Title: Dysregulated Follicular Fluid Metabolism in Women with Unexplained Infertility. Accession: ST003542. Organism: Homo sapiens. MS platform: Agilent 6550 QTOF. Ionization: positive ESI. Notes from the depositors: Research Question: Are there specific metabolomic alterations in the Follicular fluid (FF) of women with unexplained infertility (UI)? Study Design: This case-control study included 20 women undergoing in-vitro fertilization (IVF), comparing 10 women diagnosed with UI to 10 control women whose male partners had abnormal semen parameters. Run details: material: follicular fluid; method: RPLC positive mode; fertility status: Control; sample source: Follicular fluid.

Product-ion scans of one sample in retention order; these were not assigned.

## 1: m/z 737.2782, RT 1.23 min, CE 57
LARGE [above 25% of base peak]: 261.085 | SMALL [below 25%]: 283.063

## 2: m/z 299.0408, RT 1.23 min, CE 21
LARGE [above 25% of base peak]: 299.038 | SMALL [below 25%]: 135.003 131.115

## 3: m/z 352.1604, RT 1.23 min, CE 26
LARGE [above 25% of base peak]: 114.065 239.102 | SMALL [below 25%]: 131.115 240.106

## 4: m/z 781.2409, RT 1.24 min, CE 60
LARGE [above 25% of base peak]: 283.066 | SMALL [below 25%]: 261.085 277.056

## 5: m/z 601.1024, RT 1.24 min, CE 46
LARGE [above 25% of base peak]: 283.066 | SMALL [below 25%]: 284.069

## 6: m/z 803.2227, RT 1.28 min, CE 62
LARGE [above 25% of base peak]: 283.066 | SMALL [below 25%]: 277.044 191.034 164.917 397.054 325.078 410.012 414.092 203.050 301.043 261.080 291.066 300.036

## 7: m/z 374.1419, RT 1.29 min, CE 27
LARGE [above 25% of base peak]: 261.084 | SMALL [below 25%]: 262.086 157.131

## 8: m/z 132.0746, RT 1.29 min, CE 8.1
LARGE [above 25% of base peak]: 132.074 | SMALL [below 25%]: 113.105 114.092 116.106

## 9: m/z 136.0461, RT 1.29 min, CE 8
LARGE [above 25% of base peak]: 136.046 | SMALL [below 25%]: 121.074 118.991

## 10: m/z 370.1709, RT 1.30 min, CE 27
LARGE [above 25% of base peak]: 132.075 | SMALL [below 25%]: 239.105 131.116 133.078 130.093 201.098 192.051 194.019

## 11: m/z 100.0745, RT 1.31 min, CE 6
LARGE [above 25% of base peak]: 100.074 | SMALL [below 25%]: 100.112 100.195

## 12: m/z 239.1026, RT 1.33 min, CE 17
LARGE [above 25% of base peak]: 239.103 | SMALL [below 25%]: 131.116 112.098 152.035 128.092 192.054 195.077 237.085 221.090 143.114 111.088 113.103 141.138 164.037

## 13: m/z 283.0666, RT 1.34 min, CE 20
LARGE [above 25% of base peak]: 283.066 | SMALL [below 25%]: 150.074 111.062 217.087 180.036 100.071 202.095 160.056 152.955 239.041 115.035

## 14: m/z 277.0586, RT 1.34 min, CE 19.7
LARGE [above 25% of base peak]: 258.130 229.996 202.097 245.022 143.055 261.090 240.184 209.057 211.067 | SMALL [below 25%]: 138.112 261.279 261.070

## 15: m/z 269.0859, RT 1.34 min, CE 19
LARGE [above 25% of base peak]: 269.084 227.074 118.006 210.044 211.046 152.948 204.102 193.100 | SMALL [below 25%]: 145.074 178.086 117.001 101.021 159.088 156.076 108.954 165.111

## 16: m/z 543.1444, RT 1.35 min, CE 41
LARGE [above 25% of base peak]: 283.067 | SMALL [below 25%]: 284.071

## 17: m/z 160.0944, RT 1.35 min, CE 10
LARGE [above 25% of base peak]: 160.094 | SMALL [below 25%]: 103.037 102.090 116.069

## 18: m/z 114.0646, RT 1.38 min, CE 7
LARGE [above 25% of base peak]: 114.064 | SMALL [below 25%]: 114.172

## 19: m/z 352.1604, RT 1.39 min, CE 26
LARGE [above 25% of base peak]: 239.102 114.064 | SMALL [below 25%]: 116.068 131.116 112.097 293.022 240.107 161.014 277.042

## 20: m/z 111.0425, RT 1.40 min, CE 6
LARGE [above 25% of base peak]: 111.042 | SMALL [below 25%]: 111.079 110.068

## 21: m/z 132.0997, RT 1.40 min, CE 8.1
LARGE [above 25% of base peak]: 132.101 117.054 101.016 | SMALL [below 25%]: 102.045 105.050 114.980 114.099 104.048 105.068

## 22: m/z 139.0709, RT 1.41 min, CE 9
LARGE [above 25% of base peak]: 139.071 121.039 | SMALL [below 25%]: 120.993 122.022 112.074

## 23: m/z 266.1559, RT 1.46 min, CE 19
LARGE [above 25% of base peak]: 266.156 104.106 | SMALL [below 25%]: 158.150 136.060 179.936 109.027 115.036 141.991 190.943

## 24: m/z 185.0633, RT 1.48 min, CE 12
LARGE [above 25% of base peak]: 127.022 170.079 130.047 | SMALL [below 25%]: 104.105 124.073 142.085 128.020 126.087 170.058 114.088 168.098 152.070 146.057 100.028 142.120 142.057 118.065 138.024 141.100 110.059 138.051 160.070 123.107

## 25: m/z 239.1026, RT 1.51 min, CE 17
LARGE [above 25% of base peak]: 239.103 | SMALL [below 25%]: 131.115 112.098 152.035 128.093 132.119 180.970 143.113 144.110 164.032 237.086 221.099 166.047 138.961 183.086 192.052 139.919 113.105

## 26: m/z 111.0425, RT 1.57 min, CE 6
LARGE [above 25% of base peak]: 111.042 | SMALL [below 25%]: 111.077 110.103 110.092 110.059

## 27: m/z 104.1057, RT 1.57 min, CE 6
LARGE [above 25% of base peak]: 104.105 | SMALL [below 25%]: 103.053

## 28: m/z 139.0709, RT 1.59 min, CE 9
LARGE [above 25% of base peak]: 139.071 115.054 | SMALL [below 25%]: 100.953 102.030 112.037 121.024 100.895 120.962 121.039 123.114 113.037

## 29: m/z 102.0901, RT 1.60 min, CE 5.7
LARGE [above 25% of base peak]: 102.090 | SMALL [below 25%]: 102.045 101.947 101.025 102.128

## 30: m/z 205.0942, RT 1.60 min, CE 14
LARGE [above 25% of base peak]: 146.058 188.067 118.063 | SMALL [below 25%]: 147.061 170.059 145.082 159.086 142.061 144.078 160.035 132.955 130.061 189.072 146.115 144.098 119.066 103.032 160.074 150.087 103.004 132.077 165.030 147.022 101.114 143.090 127.022 186.978 143.068 205.094

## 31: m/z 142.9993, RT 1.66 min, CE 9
LARGE [above 25% of base peak]: 103.953 116.056 101.955 100.930 127.020 100.958 115.028 | SMALL [below 25%]: 114.983 102.889 118.065

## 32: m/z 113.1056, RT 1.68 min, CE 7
LARGE [above 25% of base peak]: 113.106 | SMALL [below 25%]: 113.057 113.019 112.074 112.048 113.146

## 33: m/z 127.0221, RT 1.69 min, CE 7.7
LARGE [above 25% of base peak]: 127.022 109.074 110.005 | SMALL [below 25%]: 111.036 118.033 103.051 108.047 110.019

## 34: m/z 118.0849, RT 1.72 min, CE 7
LARGE [above 25% of base peak]: 118.085 | SMALL [below 25%]: 118.126 118.145 118.062

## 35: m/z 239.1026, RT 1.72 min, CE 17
LARGE [above 25% of base peak]: 239.103 131.116 | SMALL [below 25%]: 192.051 112.098 114.088 143.116 221.092 128.092 100.098 134.024 116.102 113.973 209.960 237.082 100.072 120.952 113.105 195.079 152.035 158.902 202.008 141.137 102.041 130.108 166.051 132.114

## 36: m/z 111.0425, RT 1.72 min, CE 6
LARGE [above 25% of base peak]: 111.042 | SMALL [below 25%]: 111.080 111.139

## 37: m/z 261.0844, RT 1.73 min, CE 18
LARGE [above 25% of base peak]: 261.084 118.084 157.130 | SMALL [below 25%]: 105.067 151.080 111.077 143.995 175.078 174.015 128.101 140.959 215.031 142.951 167.045 202.067 164.913 142.922

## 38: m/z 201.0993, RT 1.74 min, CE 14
LARGE [above 25% of base peak]: 159.089 | SMALL [below 25%]: 143.000 132.078 160.092 142.062 201.102 158.080 137.022 133.081 160.070 182.078 185.161 181.940 114.983 112.964 115.975 143.994 116.982 124.039 141.062 140.955 111.978 160.970 136.074 130.062

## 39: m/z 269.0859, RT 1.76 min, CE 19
LARGE [above 25% of base peak]: 269.086 136.921 | SMALL [below 25%]: 182.988 142.082 136.061 122.966 152.895 154.934 153.969 210.046 117.057 191.935 170.987 209.924 193.187 125.982 152.977 194.987 138.961 114.968 185.031 192.940 151.049 115.005 194.960 181.005 213.019 120.007 132.975 124.900

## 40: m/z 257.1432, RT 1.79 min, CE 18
LARGE [above 25% of base peak]: 140.066 | SMALL [below 25%]: 140.956 104.106 198.998 180.988 142.998 122.947 141.069
